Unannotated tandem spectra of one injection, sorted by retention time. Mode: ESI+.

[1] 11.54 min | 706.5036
389.253  705;
409.270  866;
438.290  942;
447.294  945;
467.311  945;
496.331  782;
505.335  796;
563.376  710;
621.418  808;
679.460  1000

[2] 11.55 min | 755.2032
117.095  588;
175.137  579;
424.273  624;
438.290  667;
453.296  732;
482.315  669;
706.151  783;
706.487  1000;
706.823  585;
737.503  606

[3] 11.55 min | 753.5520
117.096  708;
175.136  558;
419.263  500;
447.293  536;
453.295  635;
467.310  529;
482.316  627;
706.150  829;
706.488  1000;
737.500  537

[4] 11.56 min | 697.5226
117.095  970;
175.136  612;
389.253  838;
409.269  820;
438.292  802;
447.294  1000;
467.310  910;
496.334  651;
505.337  804;
563.376  730

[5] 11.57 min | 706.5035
389.252  673;
409.268  897;
438.289  963;
447.293  965;
467.310  1000;
496.331  770;
505.335  797;
563.376  689;
621.418  803;
679.459  947

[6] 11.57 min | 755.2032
117.096  844;
409.268  806;
424.273  780;
438.288  903;
453.295  1000;
467.310  759;
482.314  977;
706.487  882;
706.821  844;
737.501  834

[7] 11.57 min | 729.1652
706.151  900;
706.485  1000;
706.819  642;
707.154  335;
707.488  134;
725.496  379;
725.830  520;
726.166  441;
726.501  221;
726.834  76

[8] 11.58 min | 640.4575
389.244  751;
438.291  880;
447.294  705;
467.308  884;
496.330  1000;
525.347  680;
525.851  688;
554.368  698;
554.871  663;
583.396  768

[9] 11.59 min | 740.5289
117.095  602;
389.255  603;
438.290  721;
447.291  728;
460.302  689;
467.308  749;
489.322  590;
720.830  1000;
721.161  771;
737.501  708

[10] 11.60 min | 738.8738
117.094  665;
175.137  726;
409.267  556;
447.291  544;
489.323  707;
621.421  628;
720.824  689;
721.160  631;
735.497  717;
735.834  1000

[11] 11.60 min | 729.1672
706.150  870;
706.486  985;
706.820  646;
707.154  331;
707.488  144;
725.498  709;
725.833  1000;
726.167  759;
726.500  401;
726.837  169

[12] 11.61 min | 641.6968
380.250  720;
438.287  789;
496.328  1000;
496.829  995;
505.328  707;
554.371  633;
563.360  707;
583.393  705;
621.406  728;
639.401  599

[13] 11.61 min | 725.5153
409.269  129;
447.294  143;
467.310  156;
496.331  129;
706.151  1000;
706.484  974;
706.821  590;
707.153  274;
721.831  309;
722.164  163

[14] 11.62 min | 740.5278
117.096  945;
402.260  990;
409.267  965;
438.291  957;
447.295  986;
460.304  884;
467.311  910;
489.322  868;
496.332  930;
737.501  1000

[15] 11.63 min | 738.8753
117.095  955;
175.137  855;
402.262  764;
409.268  784;
431.283  960;
438.289  789;
447.292  750;
460.301  1000;
518.343  765;
679.461  780

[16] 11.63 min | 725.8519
389.253  166;
409.269  204;
438.290  201;
447.294  195;
467.313  165;
496.330  165;
706.151  835;
706.486  1000;
706.821  507;
707.154  285

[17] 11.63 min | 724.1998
447.293  143;
679.461  154;
706.151  463;
706.486  433;
706.820  162;
720.826  720;
721.161  1000;
721.496  717;
721.830  318;
722.165  172

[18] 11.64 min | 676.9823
175.137  1000;
403.253  614;
438.290  821;
467.311  830;
497.326  1000;
548.355  788;
555.361  707;
621.425  709;
642.427  695;
674.951  854

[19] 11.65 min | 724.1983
438.289  275;
447.292  250;
467.312  244;
505.337  248;
706.152  431;
706.487  419;
720.826  670;
721.161  1000;
721.496  597;
721.830  351

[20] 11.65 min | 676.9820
117.095  1000;
133.088  777;
175.137  754;
409.271  769;
417.266  726;
439.280  787;
504.329  696;
525.349  877;
674.690  696;
675.449  807

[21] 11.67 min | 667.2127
175.137  676;
388.246  615;
389.246  604;
439.275  782;
446.286  740;
482.320  780;
548.353  690;
555.370  730;
584.386  694;
663.691  1000

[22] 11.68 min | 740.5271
402.262  721;
409.269  775;
431.282  824;
438.290  866;
460.303  1000;
467.312  845;
489.325  875;
496.333  733;
679.462  788;
737.501  753

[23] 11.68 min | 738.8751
117.096  886;
175.137  795;
409.270  834;
438.291  896;
447.295  910;
460.303  1000;
467.311  772;
489.325  896;
679.459  843;
723.489  901

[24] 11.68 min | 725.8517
409.269  748;
438.291  1000;
447.295  719;
467.311  882;
496.332  781;
505.336  651;
525.355  688;
679.461  689;
706.154  702;
706.486  806

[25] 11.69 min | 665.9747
115.080  679;
226.954  926;
467.310  704;
468.299  731;
496.337  636;
504.332  720;
533.352  621;
540.354  632;
663.446  1000;
663.702  731

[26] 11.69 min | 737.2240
117.096  919;
409.270  751;
431.282  909;
433.281  727;
438.291  1000;
447.294  940;
460.303  868;
467.312  762;
489.324  955;
518.345  880

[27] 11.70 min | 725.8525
380.250  599;
409.269  1000;
438.292  933;
447.294  815;
467.311  987;
496.332  860;
505.335  700;
525.354  712;
621.420  631;
679.463  732

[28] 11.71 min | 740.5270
402.261  704;
409.271  654;
431.283  824;
433.280  659;
438.292  691;
460.304  1000;
467.311  874;
489.327  854;
496.334  650;
737.504  819

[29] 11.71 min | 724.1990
117.095  735;
409.270  908;
438.291  989;
447.295  1000;
467.311  855;
496.331  762;
505.337  729;
563.377  706;
621.421  790;
679.462  896

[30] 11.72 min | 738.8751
117.095  1000;
175.138  686;
431.281  912;
438.290  674;
447.295  794;
460.304  788;
467.312  764;
489.324  723;
496.332  700;
679.462  677

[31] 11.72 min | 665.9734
117.095  859;
226.957  916;
233.179  691;
424.276  640;
446.287  791;
467.314  590;
468.302  638;
482.319  528;
533.354  641;
663.446  1000

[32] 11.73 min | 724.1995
117.096  742;
409.271  904;
438.291  1000;
447.295  955;
467.312  881;
496.333  863;
505.337  805;
525.353  753;
621.420  744;
679.463  854

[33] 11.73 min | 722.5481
380.251  603;
409.270  777;
438.291  976;
447.296  738;
467.313  1000;
496.332  793;
505.337  767;
525.354  636;
621.419  570;
679.462  641

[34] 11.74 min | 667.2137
89.064  656;
117.096  1000;
133.090  812;
175.137  770;
431.282  663;
438.288  663;
482.313  702;
496.330  749;
504.329  640;
554.376  688

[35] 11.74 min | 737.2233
402.263  766;
409.269  931;
431.283  907;
438.292  781;
447.295  802;
460.305  968;
467.314  1000;
489.326  907;
496.332  797;
723.488  755

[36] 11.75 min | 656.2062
117.096  1000;
395.257  766;
419.267  761;
424.279  699;
460.304  678;
482.321  802;
490.316  671;
497.327  707;
511.333  799;
526.346  735

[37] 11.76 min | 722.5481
409.271  832;
438.291  938;
447.296  818;
467.313  1000;
496.334  810;
505.337  784;
525.354  667;
563.380  643;
621.421  712;
679.464  849

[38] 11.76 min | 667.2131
99.085  695;
117.096  1000;
417.267  732;
438.294  748;
460.305  825;
467.309  786;
496.338  911;
525.354  788;
533.352  651;
554.381  792

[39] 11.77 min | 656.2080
117.095  844;
388.247  878;
410.265  823;
417.268  886;
419.264  767;
424.275  850;
446.287  936;
482.315  1000;
562.378  848;
563.373  789

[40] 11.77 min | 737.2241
117.096  861;
402.264  798;
409.272  947;
431.283  800;
438.291  905;
447.295  715;
460.304  950;
467.314  864;
489.327  1000;
518.345  737

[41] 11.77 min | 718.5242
117.096  764;
175.137  618;
389.253  690;
409.271  667;
438.291  652;
447.295  1000;
467.314  704;
496.332  660;
505.339  876;
621.424  641

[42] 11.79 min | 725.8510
409.270  874;
438.291  995;
447.296  847;
467.312  1000;
496.332  934;
505.336  650;
525.354  685;
563.379  639;
621.421  685;
679.463  812

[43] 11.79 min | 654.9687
402.265  589;
403.252  870;
431.279  834;
453.296  759;
461.295  624;
496.331  614;
563.376  586;
599.396  604;
651.434  762;
652.438  1000

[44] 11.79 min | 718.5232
117.096  952;
389.253  782;
409.272  694;
438.291  1000;
447.296  972;
467.312  669;
496.334  720;
505.337  867;
563.378  677;
679.464  779

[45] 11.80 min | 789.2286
117.096  860;
175.136  732;
446.288  662;
447.295  690;
475.310  663;
496.335  691;
504.330  895;
725.834  629;
740.179  784;
740.512  1000

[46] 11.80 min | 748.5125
725.502  810;
725.836  1000;
726.170  637;
726.505  319;
726.841  123;
727.176  47;
744.848  108;
745.177  114;
745.518  116;
745.847  55

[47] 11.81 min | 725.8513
389.252  665;
409.268  898;
438.289  996;
447.293  875;
467.310  1000;
496.331  945;
505.334  710;
525.351  721;
621.417  753;
679.458  806

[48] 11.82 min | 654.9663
175.135  675;
402.263  656;
409.268  781;
438.289  936;
467.306  872;
496.333  915;
497.324  629;
525.345  677;
540.357  637;
554.370  1000

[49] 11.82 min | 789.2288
99.085  754;
117.095  845;
438.288  892;
447.293  1000;
475.307  823;
496.329  752;
533.350  869;
725.496  916;
740.173  907;
740.509  983

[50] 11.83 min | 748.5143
725.496  938;
725.831  1000;
726.166  748;
726.499  339;
726.835  162;
727.169  40;
744.844  159;
745.179  227;
745.513  172;
745.843  87

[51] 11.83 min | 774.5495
117.095  364;
380.248  263;
409.268  316;
467.310  319;
482.318  327;
496.330  272;
725.498  714;
725.831  1000;
726.165  710;
726.502  332

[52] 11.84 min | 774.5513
99.085  325;
424.272  403;
453.291  343;
467.309  463;
496.330  337;
511.334  508;
725.496  870;
725.828  1000;
726.163  710;
737.496  332

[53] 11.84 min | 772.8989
117.094  459;
395.251  383;
424.271  334;
453.292  379;
482.313  338;
511.335  369;
725.494  1000;
725.829  979;
726.165  812;
726.500  445

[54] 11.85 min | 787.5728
117.095  835;
175.135  1000;
409.268  734;
438.288  685;
446.283  686;
447.295  871;
504.326  798;
533.351  896;
679.454  806;
737.501  726

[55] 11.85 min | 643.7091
175.136  434;
395.252  448;
424.269  456;
453.292  583;
489.317  598;
496.327  473;
640.400  686;
640.909  796;
641.414  1000;
641.924  598

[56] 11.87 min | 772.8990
117.095  417;
175.136  411;
424.272  467;
438.289  410;
453.291  372;
482.314  377;
725.497  799;
725.831  1000;
726.166  612;
726.501  370

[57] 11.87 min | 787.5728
99.084  526;
117.095  1000;
157.126  778;
175.136  563;
446.289  732;
475.305  573;
533.346  659;
563.370  511;
725.499  586;
737.504  529

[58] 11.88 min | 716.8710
117.095  406;
380.248  500;
438.287  644;
447.292  576;
467.312  538;
496.329  504;
714.474  692;
714.724  989;
714.977  1000;
715.229  571

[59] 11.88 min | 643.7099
175.136  489;
396.240  611;
409.265  597;
424.275  571;
460.296  583;
512.337  496;
525.351  561;
526.344  482;
640.416  1000;
640.919  645

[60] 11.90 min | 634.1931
158.967  293;
226.953  1000;
438.294  280;
446.289  196;
453.296  201;
467.311  220;
496.332  208;
540.359  196;
631.411  389;
632.416  225

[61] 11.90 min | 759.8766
117.096  627;
409.270  476;
431.281  545;
438.287  635;
447.296  517;
460.303  490;
496.332  535;
740.172  680;
740.508  1000;
740.851  522

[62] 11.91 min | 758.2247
117.095  770;
175.136  860;
438.288  833;
460.305  784;
496.334  790;
740.174  936;
740.512  847;
754.844  954;
755.185  1000;
755.516  979

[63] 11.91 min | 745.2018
409.270  104;
438.291  96;
447.292  96;
467.308  92;
725.499  1000;
725.834  968;
726.168  648;
726.499  280;
726.837  86;
741.509  126

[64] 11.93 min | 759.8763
117.095  799;
431.284  813;
438.292  1000;
460.304  787;
467.311  872;
496.332  694;
723.488  624;
737.504  656;
740.178  732;
740.511  675

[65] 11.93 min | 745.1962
380.250  110;
409.270  109;
438.292  137;
447.294  118;
467.309  144;
679.462  123;
725.500  881;
725.835  1000;
726.169  582;
726.504  305

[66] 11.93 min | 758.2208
117.096  731;
431.282  952;
438.294  1000;
447.291  883;
460.305  642;
467.310  677;
489.321  646;
496.330  651;
518.346  627;
525.354  691

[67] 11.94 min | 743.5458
409.269  104;
438.293  86;
725.501  531;
725.834  386;
726.168  208;
740.176  570;
740.510  1000;
740.847  549;
741.178  265;
741.517  150

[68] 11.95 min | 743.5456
467.311  177;
725.498  529;
725.832  537;
726.167  272;
737.507  150;
740.175  625;
740.509  1000;
740.844  594;
741.179  295;
741.514  151

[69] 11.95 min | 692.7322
99.085  702;
117.095  771;
133.089  719;
175.136  655;
424.274  727;
467.307  661;
482.311  948;
490.312  1000;
497.321  835;
689.456  837

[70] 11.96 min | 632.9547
158.969  456;
226.954  1000;
389.254  356;
438.288  322;
439.282  469;
467.311  415;
489.328  456;
496.331  563;
548.355  326;
631.405  470

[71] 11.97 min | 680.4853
117.096  280;
497.328  280;
676.965  259;
677.212  511;
677.407  556;
677.466  543;
677.954  654;
678.202  1000;
678.455  762;
678.698  281

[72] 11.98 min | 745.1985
380.247  352;
409.269  418;
438.290  454;
467.310  444;
496.331  464;
525.352  371;
725.497  1000;
725.835  967;
726.168  536;
737.502  373

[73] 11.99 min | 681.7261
117.095  806;
432.274  562;
439.274  536;
468.301  536;
504.326  602;
533.345  631;
678.200  1000;
678.454  653;
678.699  744;
678.953  536

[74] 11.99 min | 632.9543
158.968  753;
226.955  1000;
439.292  462;
467.313  696;
467.813  455;
496.324  558;
519.841  438;
525.352  438;
547.356  442;
631.403  699

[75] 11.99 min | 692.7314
99.085  673;
117.095  555;
226.955  779;
439.277  812;
446.286  589;
447.284  567;
496.329  767;
525.352  1000;
563.370  585;
576.377  575

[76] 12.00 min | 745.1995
380.249  565;
389.253  539;
409.270  817;
438.289  741;
467.311  943;
496.332  807;
525.353  619;
725.499  890;
725.834  1000;
737.501  609

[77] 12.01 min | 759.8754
402.262  959;
409.269  812;
431.282  836;
438.292  927;
460.304  776;
467.310  977;
489.323  816;
496.332  1000;
518.344  803;
525.352  780

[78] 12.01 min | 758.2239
117.096  1000;
409.267  928;
438.290  862;
460.302  867;
467.311  963;
489.324  908;
505.335  791;
525.352  826;
679.458  864;
737.505  823

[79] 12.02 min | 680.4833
117.095  454;
511.333  529;
676.969  445;
677.221  711;
677.416  1000;
677.461  739;
677.950  842;
678.201  695;
678.412  440;
678.447  465

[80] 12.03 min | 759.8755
117.095  758;
431.281  729;
438.292  971;
447.295  738;
460.304  902;
467.313  1000;
489.323  766;
496.331  749;
518.346  688;
737.504  717

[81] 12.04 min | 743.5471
389.254  688;
409.270  898;
438.292  1000;
447.295  705;
467.312  824;
496.332  901;
525.352  706;
679.463  725;
737.503  789;
740.508  832

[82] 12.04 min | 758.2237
117.095  1000;
175.136  707;
409.271  717;
438.291  854;
447.296  685;
460.303  905;
489.323  829;
518.346  886;
563.379  773;
679.461  715

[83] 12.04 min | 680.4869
117.095  572;
157.125  497;
446.283  488;
467.308  473;
677.218  919;
677.407  1000;
677.463  901;
677.968  552;
678.411  512;
678.451  648

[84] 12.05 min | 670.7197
117.096  504;
381.240  511;
417.269  512;
446.286  504;
475.306  561;
504.334  525;
533.348  503;
667.204  629;
667.444  1000;
667.710  508

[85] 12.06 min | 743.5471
117.095  714;
389.253  736;
409.269  982;
438.291  956;
447.295  835;
467.312  1000;
496.333  957;
505.336  747;
679.462  766;
737.505  849

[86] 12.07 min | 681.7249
87.049  1000;
117.096  838;
439.284  828;
446.292  845;
489.319  795;
504.332  782;
518.350  804;
525.357  857;
621.411  983;
679.462  831

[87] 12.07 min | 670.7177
417.267  906;
446.289  989;
468.299  646;
504.328  719;
504.839  638;
555.367  668;
562.371  623;
667.200  1000;
667.432  987;
667.701  811

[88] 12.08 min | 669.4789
175.137  234;
226.956  269;
447.290  225;
665.955  636;
666.210  1000;
666.459  677;
666.707  570;
666.948  436;
667.198  414;
667.448  351

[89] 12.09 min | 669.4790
117.096  201;
226.955  327;
475.309  187;
665.964  635;
666.207  1000;
666.458  906;
666.704  374;
666.955  321;
667.202  343;
667.444  337

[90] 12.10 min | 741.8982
380.248  631;
409.269  813;
438.291  1000;
447.295  813;
467.312  972;
496.332  869;
505.336  613;
525.354  699;
679.462  666;
737.501  714

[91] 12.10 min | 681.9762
117.096  733;
431.282  603;
453.296  651;
467.308  1000;
496.337  809;
512.329  617;
518.348  610;
525.351  608;
533.347  676;
679.459  937

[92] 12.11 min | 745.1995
389.253  544;
409.270  793;
438.291  902;
447.295  702;
467.312  1000;
496.333  836;
505.337  598;
525.354  673;
679.463  658;
737.505  718

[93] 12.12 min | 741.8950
380.249  570;
409.270  739;
438.292  1000;
447.296  668;
467.312  861;
496.333  814;
505.336  564;
525.354  621;
679.463  598;
737.505  617

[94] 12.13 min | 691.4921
175.138  458;
233.178  505;
438.291  480;
467.314  581;
496.332  572;
525.354  450;
670.703  451;
670.954  1000;
671.206  585;
671.452  431

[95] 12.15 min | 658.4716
117.096  525;
175.137  389;
216.930  358;
380.243  434;
391.230  361;
424.276  353;
438.294  467;
655.941  886;
656.191  1000;
656.442  559

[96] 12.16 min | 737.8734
117.096  762;
175.137  726;
389.253  885;
409.270  797;
438.290  808;
447.295  1000;
467.311  844;
496.332  775;
505.337  714;
563.377  712

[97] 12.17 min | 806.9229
87.050  550;
117.095  1000;
175.137  768;
446.290  746;
475.309  622;
504.331  532;
621.421  609;
679.458  611;
737.500  637;
759.859  558

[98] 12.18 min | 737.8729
117.096  1000;
389.253  795;
409.270  739;
438.289  925;
447.294  990;
467.313  837;
496.332  757;
505.336  938;
563.378  838;
621.419  773

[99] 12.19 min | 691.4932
117.096  463;
409.270  365;
496.325  364;
525.351  359;
554.377  420;
554.873  472;
670.699  386;
670.953  1000;
671.194  438;
671.452  465

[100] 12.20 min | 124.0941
77.043  47;
79.059  43;
83.066  237;
107.068  112;
121.092  137;
122.100  214;
124.091  1000

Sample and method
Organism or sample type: Mus musculus
Acquired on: impact
Material: feces
Method: LC-MS C18 positive ESI, maXis Impact
Health: healthy
Latitude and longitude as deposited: 32.84 N, 117.26 W
Treatment: uninfected control
Extract: 50% methanol
Time: day 17 post-infection
Infection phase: post
MassIVE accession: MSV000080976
